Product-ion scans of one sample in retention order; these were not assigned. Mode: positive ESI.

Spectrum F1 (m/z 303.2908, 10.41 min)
big peaks (above 30% of base peak):
299.8939; 263.9464; 263.9052; 263.0650; 260.9145; 240.9403; 237.8966; 231.8462; 224.9390; 217.0770; 64.9168
mid-size peaks (10-30%):
300.9015; 261.9150; 231.8734; 227.0409; 219.1479; 176.9403; 164.9743

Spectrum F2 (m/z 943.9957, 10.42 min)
big peaks (above 30% of base peak):
943.9879
mid-size peaks (10-30%):
897.5852; 886.1037; 869.1461; 774.6616; 767.6911; 726.7446; 292.9063; 181.0060
small peaks (below 10%):
916.8270; 902.6394; 879.2786; 857.6155; 828.0239; 810.6542; 802.6892; 795.8628; 650.2654

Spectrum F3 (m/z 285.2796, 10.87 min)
big peaks (above 30% of base peak):
285.2770; 279.9142; 271.9159; 253.9102; 215.8889; 182.9350; 182.0296; 145.1211; 116.0797
mid-size peaks (10-30%):
261.9081; 260.9109; 246.9002; 240.9310; 220.8708; 215.1006; 198.8311; 169.0353; 117.0879

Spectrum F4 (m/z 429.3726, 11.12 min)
big peaks (above 30% of base peak):
414.8634; 390.7998; 378.8802; 352.8547; 337.8673; 336.9248; 334.3704; 330.3926; 325.1641; 313.8695; 305.8626; 300.8994; 300.8568; 297.8870; 252.8846; 234.2237; 225.0644; 163.1529

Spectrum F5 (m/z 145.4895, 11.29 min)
big peaks (above 30% of base peak):
142.9827; 134.9812; 134.9464; 133.9798; 124.9747; 124.9019; 119.9646; 116.9363; 115.9674; 100.9475; 98.9530; 97.9572; 88.9809; 88.9521
mid-size peaks (10-30%):
130.0020; 106.9616

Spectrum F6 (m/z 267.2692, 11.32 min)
big peaks (above 30% of base peak):
221.9245; 136.0619
mid-size peaks (10-30%):
263.9272; 238.9625; 237.9275; 236.9437; 236.9131; 234.9496; 230.9055; 218.9443; 216.9659; 207.2109; 191.9424; 182.9352; 174.9821; 171.9572; 170.9597; 158.9303

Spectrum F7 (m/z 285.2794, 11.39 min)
big peaks (above 30% of base peak):
285.2800
mid-size peaks (10-30%):
273.9105; 270.9234; 269.9176; 261.9147; 251.9271; 247.0108; 243.2467; 228.8888; 227.1999; 215.8832; 209.1882; 183.9480; 181.1613; 170.9492; 167.1376; 139.0109; 103.0729

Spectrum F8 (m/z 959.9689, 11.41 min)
big peaks (above 30% of base peak):
959.9643
mid-size peaks (10-30%):
914.7859
small peaks (below 10%):
958.3528; 951.5919; 944.3718; 903.4218; 884.8365; 870.7177; 865.3325; 820.0985; 803.5905; 797.3668; 783.6661; 769.6482; 760.8724; 715.3842; 391.7200; 287.2558

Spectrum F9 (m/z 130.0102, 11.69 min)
big peaks (above 30% of base peak):
128.1402; 116.9277; 115.4997; 97.4925
mid-size peaks (10-30%):
117.6084

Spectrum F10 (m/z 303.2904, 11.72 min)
big peaks (above 30% of base peak):
290.8979; 281.9159; 280.9200; 268.9265; 263.9048; 261.9315; 261.8985; 250.9398; 245.8959; 245.8679; 237.1273; 215.9123; 214.8615; 200.9486; 195.9279; 157.9038; 155.9181; 152.9496

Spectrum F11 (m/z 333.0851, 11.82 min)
big peaks (above 30% of base peak):
333.0837
mid-size peaks (10-30%):
314.8781; 309.9248; 302.2625; 281.8943; 267.9881; 263.0568; 261.0559; 247.9995; 247.8930; 236.0484; 222.9805; 213.8889; 212.9184; 182.9970; 172.0614; 169.0250; 136.0858

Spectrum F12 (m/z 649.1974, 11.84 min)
big peaks (above 30% of base peak):
649.1913
mid-size peaks (10-30%):
600.1066; 593.1110; 584.6645; 568.2709; 546.2376; 509.1458; 450.8282; 390.0097; 387.0224; 383.2090; 363.0862; 357.8900; 333.1058; 331.0363; 312.0608; 311.9343; 135.0668

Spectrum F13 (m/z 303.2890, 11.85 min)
big peaks (above 30% of base peak):
282.9037; 281.9211; 274.9055; 272.9172; 269.9125; 267.0901; 264.2923; 263.9047; 258.9392; 251.9081; 233.8858; 227.8857; 225.0345; 216.0614; 196.0059; 164.0559; 148.1084; 142.9856

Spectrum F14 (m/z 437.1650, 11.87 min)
big peaks (above 30% of base peak):
437.1665; 417.8268; 414.8931; 397.8694; 389.1657; 381.8670; 375.8702; 374.3371; 371.2802; 364.8811; 364.1254; 322.3832; 310.9270; 281.8977; 253.0648; 218.9920; 191.0312; 147.1152

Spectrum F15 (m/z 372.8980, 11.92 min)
big peaks (above 30% of base peak):
354.8846
mid-size peaks (10-30%):
359.1443; 355.8829; 352.9071; 347.9292; 347.0875; 343.0603; 336.8666; 331.8802; 326.7046; 319.0814; 281.8878; 216.0616; 200.0251; 198.0776; 193.0130; 180.9468; 107.0831

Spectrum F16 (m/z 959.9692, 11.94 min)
big peaks (above 30% of base peak):
959.9642
mid-size peaks (10-30%):
947.0512; 944.4517; 919.6052; 914.3593; 877.3567; 772.2109; 760.6697; 656.4574; 574.0700; 477.9130
small peaks (below 10%):
948.6066; 941.0379; 936.9909; 851.1041; 831.5587; 779.5960; 646.9828

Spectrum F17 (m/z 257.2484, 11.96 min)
big peaks (above 30% of base peak):
257.2474; 254.9561; 252.9507; 242.9201; 239.2360; 236.9438; 234.9520; 218.9203; 201.9224; 200.9334; 198.9190; 192.0441; 191.0421; 182.0751; 158.9301; 155.9206; 142.9841; 133.9779

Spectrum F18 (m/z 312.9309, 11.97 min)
big peaks (above 30% of base peak):
312.9331; 294.9155; 290.9027; 278.9018; 276.9070; 276.0806; 264.0529; 260.9203; 259.8937; 258.9003; 251.8985; 233.9022; 214.0662
mid-size peaks (10-30%):
269.9224; 212.0891; 200.9457; 176.9032; 175.0483

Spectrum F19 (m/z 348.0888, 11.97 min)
big peaks (above 30% of base peak):
348.0873; 329.8827; 316.6591; 313.2599; 310.0576; 297.9107; 291.8994; 290.9113; 269.9157; 267.9358; 267.0705; 259.3265; 252.8717; 244.0343; 217.0945; 191.0394; 187.0305; 170.0297

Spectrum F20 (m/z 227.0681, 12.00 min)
big peaks (above 30% of base peak):
217.0507; 209.9504; 185.9671; 184.9674; 180.9437; 174.9889; 167.0698; 166.9614; 138.9653
mid-size peaks (10-30%):
210.9725; 203.9824; 194.9769; 192.1020; 186.9603; 160.9879; 151.9281; 138.9235; 95.0879

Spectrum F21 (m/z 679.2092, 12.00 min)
big peaks (above 30% of base peak):
679.1995; 463.8733; 449.4229; 350.9218
mid-size peaks (10-30%):
644.7939; 630.7351; 605.4976; 598.7965; 534.0711; 533.8873; 508.1568; 410.0615; 357.0363; 333.0803; 307.0636; 283.0408; 265.0980; 145.0478

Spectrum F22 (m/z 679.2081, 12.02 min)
big peaks (above 30% of base peak):
679.2098; 601.8133
mid-size peaks (10-30%):
663.2681; 634.8231; 583.8666; 573.8177; 557.1460; 527.9025; 525.1249; 515.7309; 503.8218; 490.8305; 380.9775; 299.0827; 290.8980; 286.0370; 222.2446; 210.0089

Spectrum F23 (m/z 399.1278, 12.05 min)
big peaks (above 30% of base peak):
399.1230; 396.9693; 392.1258; 373.8754; 369.0149; 360.3059; 338.8806; 336.8881; 332.9679; 328.8866; 292.8997; 272.9173; 260.9081; 191.0147; 177.1282; 167.0723; 154.9536; 154.0265

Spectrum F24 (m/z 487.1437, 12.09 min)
big peaks (above 30% of base peak):
487.1420; 464.8686; 464.8034; 446.8638; 440.3991; 439.1103; 430.8520; 429.8570; 429.1603; 428.8843; 428.8455; 418.3760; 377.3755; 351.8838; 326.8698; 245.8554; 228.0430; 163.0613

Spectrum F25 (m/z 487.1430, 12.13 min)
big peaks (above 30% of base peak):
487.1409; 468.8845; 464.8771; 461.9394; 447.8140; 446.8648; 430.8392; 429.8508; 428.8583; 410.8492; 410.3358; 406.3207; 399.8239; 380.8961; 350.8819; 247.0233; 113.0251; 110.9770

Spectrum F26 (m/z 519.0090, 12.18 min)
big peaks (above 30% of base peak):
517.1558; 516.4991; 507.4948; 498.4925; 478.1654; 469.1058; 424.4720; 420.9675; 391.1025
mid-size peaks (10-30%):
517.1909; 501.8238; 498.9917; 459.8001; 456.1906; 454.7940; 451.4916; 449.9166; 406.8499

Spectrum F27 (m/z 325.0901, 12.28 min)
big peaks (above 30% of base peak):
314.8779; 306.9660; 290.9046; 290.7147; 286.2791; 285.2794; 283.9417; 277.0597; 275.9154; 263.8882; 261.8792; 258.8943; 248.0714; 247.0637; 246.9200; 201.0106; 190.0373; 154.1030

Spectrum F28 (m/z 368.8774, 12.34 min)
big peaks (above 30% of base peak):
367.3660; 354.8984; 348.8607; 344.8564; 330.3887; 319.1451; 318.8663; 310.8638; 289.9048; 287.2727; 284.8607; 229.2038; 212.9474; 207.9070; 165.1634; 147.0549; 146.0460; 119.0825

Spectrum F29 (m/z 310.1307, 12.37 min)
big peaks (above 30% of base peak):
294.9151; 286.9270; 276.9087
mid-size peaks (10-30%):
299.9050; 293.1579; 291.8891; 281.8941; 277.9541; 273.9003; 258.8903; 257.9063; 251.9426; 234.8965; 220.0644; 207.8754; 184.9418; 137.0549; 99.0955

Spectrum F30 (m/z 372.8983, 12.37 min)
big peaks (above 30% of base peak):
372.8965; 355.8804; 354.8892; 346.8697; 320.8598
mid-size peaks (10-30%):
358.8686; 354.3278; 354.1967; 352.8617; 337.3699; 323.1512; 318.8570; 274.1077; 260.9111; 250.0268; 245.1325; 162.9368; 155.1119

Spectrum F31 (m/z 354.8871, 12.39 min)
big peaks (above 30% of base peak):
340.4163; 337.2056; 336.8797; 331.3908; 323.2943; 320.9455; 314.1935; 297.9004; 279.1493; 277.0762; 258.9327; 258.0054; 231.0170; 230.9285; 203.1027; 194.9117; 161.9609; 116.9277

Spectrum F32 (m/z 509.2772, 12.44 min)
big peaks (above 30% of base peak):
506.8282; 492.4845; 469.1749; 467.1307; 462.8248; 456.8069; 447.8604; 444.4868; 440.2283; 418.5146; 411.8601; 367.0348; 365.3525; 364.1260; 336.9175; 313.9224; 301.0087; 205.0920

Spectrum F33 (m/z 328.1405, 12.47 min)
big peaks (above 30% of base peak):
310.1272; 286.2835; 285.2797; 267.2654; 264.1262; 166.0843; 123.1199
mid-size peaks (10-30%):
304.0701; 286.9323; 266.8853; 261.9339; 260.9209; 257.1436; 233.8979; 231.0594; 146.1037; 120.0794; 112.0408

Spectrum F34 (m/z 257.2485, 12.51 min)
big peaks (above 30% of base peak):
257.2489; 254.9674; 236.9485; 235.0156; 234.9485; 230.9316; 230.8959; 214.9198; 198.9277; 198.0019; 194.9115; 176.9370; 167.1400; 159.0932; 148.0067; 107.0625; 95.0860; 88.9509

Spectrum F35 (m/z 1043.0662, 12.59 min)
big peaks (above 30% of base peak):
946.0206; 945.0061; 943.9904
mid-size peaks (10-30%):
1041.4482; 1005.9465; 966.0403; 963.0691; 961.9769; 945.9786; 944.7327; 944.1215; 942.5698; 887.3648; 882.6490; 870.1310; 851.7191; 129.0581; 122.0695

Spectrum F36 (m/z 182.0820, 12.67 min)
big peaks (above 30% of base peak):
134.9819; 134.9429; 133.9787; 124.9715; 106.9623
mid-size peaks (10-30%):
174.9691; 170.9622; 166.9536; 163.9617; 156.9754; 153.9673; 152.9536; 146.9585; 142.9832; 138.9629; 115.9673; 97.9668; 88.9518

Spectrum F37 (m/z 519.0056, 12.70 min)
big peaks (above 30% of base peak):
516.5078; 508.5200; 507.5517; 507.4958; 498.4946; 496.7747; 489.9581; 488.4887; 488.4579; 480.4773; 455.8250; 451.4998; 438.1604; 433.0627; 343.8340; 275.2187; 150.9719; 111.0985

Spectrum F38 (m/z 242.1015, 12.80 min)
big peaks (above 30% of base peak):
242.1002; 240.0581; 233.7641; 230.9326; 217.0536; 211.9559; 203.9171; 202.0355; 198.1364; 184.0315; 169.0948; 166.9523; 158.9925; 137.0550; 135.9372; 135.0713; 124.0109
mid-size peaks (10-30%):
113.0609

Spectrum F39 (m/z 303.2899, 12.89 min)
big peaks (above 30% of base peak):
300.8981; 299.9018; 290.8877; 281.1101; 272.9238; 270.9133; 267.9096; 263.9069; 260.9136; 245.9146; 238.8701; 237.8905; 230.9286; 213.0693; 212.9271; 197.0850; 147.0428; 110.9727

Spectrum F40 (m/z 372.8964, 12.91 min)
big peaks (above 30% of base peak):
370.8893; 357.3822; 354.8897; 92.0673
mid-size peaks (10-30%):
372.8973; 371.1805; 359.8658; 350.4302; 348.9276; 348.8682; 336.8749; 318.9071; 305.8589; 294.0818; 280.9067; 271.8537; 270.8838; 194.9048

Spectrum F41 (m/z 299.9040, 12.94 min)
big peaks (above 30% of base peak):
276.0739; 270.9183; 257.2422; 246.0612; 212.9146
mid-size peaks (10-30%):
288.8930; 275.9253; 275.2682; 266.9437; 260.1182; 245.0233; 219.0566; 206.8987; 180.9470; 163.0410; 151.0150; 119.0383; 62.9244

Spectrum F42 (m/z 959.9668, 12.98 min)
big peaks (above 30% of base peak):
959.9606
mid-size peaks (10-30%):
948.1960; 928.9412; 925.3741; 915.2855; 860.6758; 768.9588; 762.3381; 646.6437; 596.1712; 510.7112; 388.1187; 196.9482
small peaks (below 10%):
958.1683; 957.9741; 909.9080; 858.5590; 792.7289

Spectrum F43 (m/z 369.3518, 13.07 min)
big peaks (above 30% of base peak):
369.3528; 359.9664; 359.8720; 354.8823; 350.1289; 346.7689; 342.9203; 336.8857; 333.8869; 332.3839; 330.3805; 325.8617; 280.9235; 274.7077; 269.9191; 263.9369; 252.9099; 166.0850

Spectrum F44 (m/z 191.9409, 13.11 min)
big peaks (above 30% of base peak):
182.9352; 180.1348; 179.0313; 173.9240; 168.0491; 159.9575; 158.9930; 154.9932; 152.9547; 137.8222; 134.9421; 133.9803; 133.0656; 129.0198; 122.0564; 118.9538; 118.9387; 116.9299

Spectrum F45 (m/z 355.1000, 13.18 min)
big peaks (above 30% of base peak):
355.0973; 348.8795
mid-size peaks (10-30%):
336.8773; 324.8486; 304.9207; 282.8571; 281.0603; 279.8745; 277.0898; 276.9293; 273.8645; 263.0265; 231.9190; 230.9220; 216.8897; 214.9287; 213.9122; 200.0476

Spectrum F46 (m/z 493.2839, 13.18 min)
big peaks (above 30% of base peak):
493.2833; 433.8789; 433.8375; 424.7878; 422.5034; 407.4681; 406.3608; 360.8538; 355.8425; 350.8774; 342.8504; 294.0786; 219.0185; 194.9910; 185.8629; 113.1181; 112.1156; 95.0880

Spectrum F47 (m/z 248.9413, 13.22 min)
big peaks (above 30% of base peak):
247.2392; 231.0204; 230.9324; 224.0601; 216.0821; 214.9216; 213.9123; 210.9583; 210.1012; 204.0480; 200.9488; 192.9469; 173.9320; 167.0425; 134.9467; 129.1348; 128.9453; 105.0349

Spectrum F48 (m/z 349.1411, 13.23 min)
big peaks (above 30% of base peak):
335.3642; 333.8870; 328.9158; 310.8922; 303.8956; 301.3609; 299.8983; 298.8904; 291.0305; 290.8951; 279.3026; 269.9128; 264.9040; 260.9083; 230.9297; 215.8892; 214.9084; 205.9160

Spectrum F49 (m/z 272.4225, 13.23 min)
big peaks (above 30% of base peak):
265.0951; 260.9132; 256.0638; 250.9438; 247.0859; 239.9532; 234.9520; 221.9187; 214.9177; 211.9619; 205.9246; 200.9432; 191.0341; 189.0135; 176.9378; 166.8858; 152.9793; 137.0575

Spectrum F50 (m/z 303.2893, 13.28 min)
big peaks (above 30% of base peak):
292.9232; 285.3275; 283.9250; 276.9472; 275.9324; 268.9135; 263.9091; 258.9072; 254.8810; 253.9261; 252.9192; 251.9086; 228.1301; 227.8846; 216.9804; 197.9040; 140.0870; 134.9420

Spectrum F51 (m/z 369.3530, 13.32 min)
big peaks (above 30% of base peak):
354.8842; 349.1440; 346.8783; 341.8786; 338.2987; 336.8764; 329.3449; 307.8589; 283.1179; 276.1270; 274.3452; 261.1009; 229.0927; 223.9319; 203.0688; 188.0715; 171.0688; 144.0847

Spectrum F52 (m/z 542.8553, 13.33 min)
big peaks (above 30% of base peak):
520.0188; 509.4984; 508.3857; 507.4971; 498.9917; 498.5630; 498.4922; 489.4834; 489.3113; 480.5255; 478.7961; 476.8136; 465.8649; 464.8703; 446.8663; 427.5097; 398.8777; 368.8867

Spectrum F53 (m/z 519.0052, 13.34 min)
big peaks (above 30% of base peak):
507.9867; 507.5033; 507.3325; 501.4941; 498.4914; 489.4934; 488.8276; 475.0738; 474.1205; 458.5173; 454.9298; 431.7272; 429.1976; 423.0104; 406.9864; 390.3359; 208.0678; 47.0722

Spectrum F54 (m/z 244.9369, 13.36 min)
big peaks (above 30% of base peak):
244.9362; 240.9372; 239.9348; 236.0687; 230.9254; 226.0470; 221.9323; 220.9417; 212.9184; 209.9569; 204.9466; 200.9514; 194.9044; 144.9065; 144.1055; 141.0160; 138.0604; 137.0434

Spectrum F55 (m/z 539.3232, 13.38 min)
big peaks (above 30% of base peak):
539.3228; 507.4973; 464.8721; 428.8572
mid-size peaks (10-30%):
519.1148; 454.7981; 392.8254; 350.8668; 319.1970; 312.2962; 301.1534; 280.1172; 248.1298; 192.0755; 191.0692; 181.0836; 147.0426; 129.1370

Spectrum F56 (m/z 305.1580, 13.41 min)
big peaks (above 30% of base peak):
305.1570
mid-size peaks (10-30%):
263.9023; 258.8880; 230.9264; 228.9600; 227.8852
small peaks (below 10%):
286.9155; 278.0571; 274.9219; 272.9073; 252.9413; 234.9455; 225.1031; 224.8942; 204.9153; 202.1572; 188.0738; 161.0459

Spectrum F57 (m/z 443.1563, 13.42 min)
big peaks (above 30% of base peak):
431.6526; 425.1524; 424.8490; 410.8252; 405.8555; 390.1236; 385.8494; 358.3717; 328.8938; 319.9736; 313.2812; 296.0941; 271.9291; 259.0768; 238.0040; 162.0217; 157.9738; 119.0623

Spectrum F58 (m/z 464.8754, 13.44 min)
big peaks (above 30% of base peak):
457.8954; 451.8336; 450.7435; 428.0196; 427.8633; 412.8330; 410.8351; 389.2047; 387.8561; 368.8886; 361.0726; 352.8618; 330.9203; 314.8567; 312.1485; 311.9834; 256.9713; 104.0545

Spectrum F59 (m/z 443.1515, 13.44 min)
big peaks (above 30% of base peak):
443.1552; 419.0270; 375.4421; 374.9374; 242.9078; 236.9037
mid-size peaks (10-30%):
419.7683; 411.8718; 403.9103; 401.9022; 392.9571; 378.8141; 369.3854; 359.8793; 351.0447; 339.1222; 282.8333; 144.0793

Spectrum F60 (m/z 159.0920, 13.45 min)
big peaks (above 30% of base peak):
159.0885; 142.9827; 133.9779; 130.0667; 124.9733; 115.9688; 115.0530
mid-size peaks (10-30%):
156.9679; 147.0403; 140.0417; 134.9950; 132.0829; 126.9697; 125.0055; 106.9925; 104.0545; 97.9722; 89.9894

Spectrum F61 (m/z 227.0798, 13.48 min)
big peaks (above 30% of base peak):
209.9482; 207.9835; 200.9465; 184.9700; 173.9296; 172.0378; 166.9598; 163.9736; 158.9903; 158.0112; 138.9616; 138.9358; 120.9569
mid-size peaks (10-30%):
195.8026; 182.9296; 182.0108; 175.0010; 130.0655

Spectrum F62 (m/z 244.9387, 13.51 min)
big peaks (above 30% of base peak):
239.9226; 232.0249; 230.9253; 221.9185; 221.0482; 212.9222; 209.0184; 206.0272; 202.9340; 202.0328; 198.9995; 196.1591; 184.0262; 176.8965; 174.9800; 172.0327; 168.9242; 166.0260

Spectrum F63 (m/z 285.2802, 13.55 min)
big peaks (above 30% of base peak):
285.2781; 271.9158; 270.9099; 269.9156; 262.9455; 262.9133; 261.9123; 260.9192; 259.9386; 240.9191; 227.1337; 201.9535; 200.9485; 199.0583; 197.0514; 184.9933; 153.1243; 134.8818

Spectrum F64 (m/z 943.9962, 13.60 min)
big peaks (above 30% of base peak):
943.9949
mid-size peaks (10-30%):
942.3624; 928.7535; 894.7745; 883.8077; 856.3867; 833.7684; 827.7375; 786.6480; 710.6471; 661.4047; 587.7512; 560.1074; 363.0596; 314.1020; 263.0747; 241.0978; 238.0681

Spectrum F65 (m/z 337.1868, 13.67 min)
big peaks (above 30% of base peak):
337.1844; 330.8867; 328.8828; 313.8974; 312.0396; 299.2064; 294.9178; 294.8906; 281.9076; 279.8875; 273.0749; 270.9197; 260.9176; 219.9170; 207.0638; 207.0285; 189.0488; 131.0427

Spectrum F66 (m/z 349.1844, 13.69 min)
big peaks (above 30% of base peak):
349.1820
mid-size peaks (10-30%):
335.8701; 321.3802; 315.8915; 311.8709; 309.8950; 308.9064; 306.9171; 303.2832; 299.9051; 282.8868; 281.9075; 278.9233; 275.8492; 269.9115; 232.9285; 230.9354; 226.7831

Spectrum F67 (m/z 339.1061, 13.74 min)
big peaks (above 30% of base peak):
339.1057; 337.1827; 290.8936; 252.0941; 207.0649; 175.0388
mid-size peaks (10-30%):
315.9515; 299.8913; 295.9217; 286.9322; 278.9398; 277.9177; 269.9319; 260.9096; 251.9079; 223.8841; 160.0126; 149.0416

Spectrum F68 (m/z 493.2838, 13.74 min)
big peaks (above 30% of base peak):
493.2773; 265.0875; 251.0690; 100.0740
mid-size peaks (10-30%):
415.8328; 400.8341; 398.8575; 396.8445; 387.8521; 341.8857; 299.0033; 288.8997; 247.0793; 229.2078; 156.1292; 142.9926; 118.9754; 91.0548

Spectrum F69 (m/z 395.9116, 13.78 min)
big peaks (above 30% of base peak):
384.8575; 378.9224; 372.8939; 367.8960; 367.4155; 364.0302; 360.8458; 355.8833; 354.8854; 345.9024; 336.8697; 320.3827; 313.3690; 313.0663; 292.9061; 273.8510; 246.0580; 224.0329

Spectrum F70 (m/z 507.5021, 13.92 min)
big peaks (above 30% of base peak):
492.8449; 482.4678; 475.7894; 460.8883; 460.8243; 448.7446; 446.8086; 442.3130; 440.2699; 419.2187; 418.1362; 415.8333; 401.8586; 394.8443; 341.3971; 339.0492; 265.0862; 177.0621

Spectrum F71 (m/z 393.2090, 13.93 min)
big peaks (above 30% of base peak):
393.2077; 377.9008
mid-size peaks (10-30%):
376.1902; 364.6833; 362.0332; 359.8842; 356.8822; 349.6710; 346.1356; 337.1874; 332.8603; 300.8724; 264.1079; 260.9273; 250.9555; 231.0261; 142.1709; 91.0567

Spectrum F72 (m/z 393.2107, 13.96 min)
big peaks (above 30% of base peak):
393.2085
mid-size peaks (10-30%):
368.8728; 357.8109; 355.8835
small peaks (below 10%):
367.8733; 357.8636; 339.9836; 337.2130; 332.0140; 329.4098; 329.0922; 326.8877; 318.8716; 302.8817; 267.1584; 240.0920; 237.9641; 132.0625

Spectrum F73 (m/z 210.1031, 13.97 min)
big peaks (above 30% of base peak):
142.9850; 133.9794; 125.9733; 124.9729; 115.9707
mid-size peaks (10-30%):
185.0592; 179.1563; 178.0479; 176.0482; 171.0011; 163.9638; 156.9804; 148.9422; 136.9898; 136.9549; 131.0006; 106.9647; 97.9604

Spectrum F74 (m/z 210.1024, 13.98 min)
big peaks (above 30% of base peak):
184.9651; 172.9657; 163.9616; 133.9793; 124.9731
mid-size peaks (10-30%):
197.8928; 179.0339; 175.9548; 174.9823; 166.9567; 160.9223; 159.0280; 157.1050; 154.9599; 145.9619; 142.9827; 134.9836; 115.9735

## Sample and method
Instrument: maXis
Material: plant feed
Run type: medium control
Dose: 2 mg per 100 uL
Data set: Autism MIA mouse model 20140808
